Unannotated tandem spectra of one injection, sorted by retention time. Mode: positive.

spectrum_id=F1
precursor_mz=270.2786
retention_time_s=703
97.0850,6
109.0995,8
185.8845,7
230.1357,10
231.9447,7
270.2802,100

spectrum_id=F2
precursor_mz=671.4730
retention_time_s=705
125.0940,11
171.0991,34
184.0717,100
227.1261,38
397.2262,57
415.2303,41
483.3676,49
653.4649,38
654.4703,21
669.4807,21

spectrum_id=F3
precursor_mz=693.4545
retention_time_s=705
212.1142,2
227.1251,2
437.2078,3
483.3685,1
505.2994,2
505.3495,6
506.3579,2
690.7783,2
691.7875,2
693.4543,100

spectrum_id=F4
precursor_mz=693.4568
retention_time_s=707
171.0998,11
184.0745,26
437.2161,18
485.3676,11
528.3528,11
615.5167,11
690.5003,16
690.7906,46
691.7963,19
693.4600,100

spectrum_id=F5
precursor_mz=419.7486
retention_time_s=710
86.0935,53
123.1133,64
124.9974,80
163.0154,100
164.9986,59
241.0385,77
249.0480,54
265.0718,59
272.1089,56
361.1579,81

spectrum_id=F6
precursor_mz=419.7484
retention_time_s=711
86.0945,86
124.9962,50
163.0158,100
166.0650,55
181.0260,42
184.0733,86
185.0081,49
198.9798,41
358.1691,47
361.1633,81

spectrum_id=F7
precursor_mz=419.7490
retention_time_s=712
159.0090,23
184.0720,100
215.0194,28
236.0947,22
241.0320,29
259.9849,22
265.0724,42
277.0688,30
283.2561,23
361.1754,77

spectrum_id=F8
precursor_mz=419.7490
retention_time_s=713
86.0835,73
163.0136,88
184.0740,99
191.0510,53
199.0049,55
203.0485,61
241.0378,92
251.0674,56
266.0797,56
362.1615,100

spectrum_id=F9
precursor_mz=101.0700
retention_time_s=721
89.0004,10
101.0709,100

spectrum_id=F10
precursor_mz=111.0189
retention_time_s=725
78.9984,37
88.0030,100
97.0094,26
106.0127,31

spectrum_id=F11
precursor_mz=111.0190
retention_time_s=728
78.9987,59
82.0308,21
88.0036,100
88.0739,20
91.0103,36
97.0079,62
97.9964,37
100.0097,82
106.0152,30
109.0198,52

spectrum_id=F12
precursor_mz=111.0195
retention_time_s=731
78.9983,56
83.9973,32
88.0026,18
97.0093,66
98.0004,33
98.9985,36
100.0139,100
106.0103,74
107.0118,38
109.0180,31

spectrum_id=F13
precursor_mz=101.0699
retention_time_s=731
89.0019,14
101.0695,100

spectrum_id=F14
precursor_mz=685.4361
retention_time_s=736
87.0421,6
184.0712,11
226.1121,4
229.1449,5
440.2036,5
441.2102,4
556.6530,4
682.2047,3
683.5728,4
685.4384,100

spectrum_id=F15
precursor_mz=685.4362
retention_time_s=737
87.0434,5
184.0725,12
194.9344,5
200.1230,4
203.1259,5
293.8473,4
553.3431,5
665.4590,3
682.5677,4
685.4364,100

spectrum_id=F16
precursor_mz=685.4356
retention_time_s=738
87.0429,12
177.1162,4
184.0717,16
229.1480,4
327.0841,8
329.1451,4
499.3272,5
665.4849,4
682.4789,5
685.4354,100

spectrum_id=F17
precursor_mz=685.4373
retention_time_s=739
87.0423,9
184.0728,30
285.2086,3
384.1431,6
440.1963,4
496.2786,4
665.4802,4
668.8724,3
683.3320,3
685.4381,100

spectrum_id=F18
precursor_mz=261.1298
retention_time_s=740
124.0847,15
189.0877,14
204.8721,15
220.1386,9
220.8749,10
228.1463,13
228.8832,21
236.9466,10
245.1333,12
261.1324,100

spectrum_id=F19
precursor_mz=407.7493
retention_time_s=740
86.0963,98
166.0632,54
167.0080,68
174.1622,52
184.9839,94
337.1632,100
339.1612,56
354.2016,52
367.2001,50
407.7548,68

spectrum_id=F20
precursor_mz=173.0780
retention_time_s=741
116.9267,6
130.0552,11
133.9280,9
144.1014,11
169.9498,8
173.0781,100

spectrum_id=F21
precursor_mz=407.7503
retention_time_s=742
86.0959,29
102.0931,29
163.0158,36
184.0681,59
186.9748,29
211.0274,33
281.1784,46
337.1639,100
339.1628,37
407.7458,39

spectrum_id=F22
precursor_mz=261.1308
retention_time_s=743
152.0820,14
173.0726,5
179.1060,5
190.9840,14
203.1172,9
215.1443,4
220.8655,9
255.8853,7
261.1297,100

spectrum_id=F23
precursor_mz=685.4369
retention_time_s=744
124.9955,3
184.0736,12
225.0439,2
355.0636,2
356.0724,3
371.0865,2
609.3958,2
665.4600,2
683.4857,2
685.4367,100

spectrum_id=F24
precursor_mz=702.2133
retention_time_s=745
184.0737,89
223.0610,82
225.0423,48
281.0509,48
285.0085,41
297.0831,38
299.0620,67
355.0677,100
371.1007,81
445.1211,58

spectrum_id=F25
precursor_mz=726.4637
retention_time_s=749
184.0720,18
495.2646,8
607.3933,6
608.3940,7
663.4529,13
664.4592,5
685.4365,100
686.4418,49
687.4388,12
724.5140,6

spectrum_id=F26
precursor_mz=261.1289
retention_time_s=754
90.9783,10
219.1579,7
220.8803,9
221.1636,11
230.8720,13
254.9600,8
255.9070,10
261.1308,100

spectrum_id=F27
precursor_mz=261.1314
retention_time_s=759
85.0007,5
135.1006,6
161.0467,6
173.0582,8
177.0603,9
204.0604,6
228.8683,8
245.1498,11
245.8987,12
261.1302,100

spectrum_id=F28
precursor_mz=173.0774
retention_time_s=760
109.0717,4
127.9512,6
134.0690,4
134.9559,5
173.0780,100

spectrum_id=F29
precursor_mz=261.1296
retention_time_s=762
123.0508,8
150.0660,9
161.0909,8
183.1040,8
184.8859,8
206.1027,9
213.8946,9
218.1341,9
251.9020,10
261.1322,100

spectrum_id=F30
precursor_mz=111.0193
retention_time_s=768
78.9984,35
88.0049,93
88.9992,28
97.0090,55
100.0146,100

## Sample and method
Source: Mus musculus
Acquired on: maXis
Run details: health: autism spectrum disorder model
Title: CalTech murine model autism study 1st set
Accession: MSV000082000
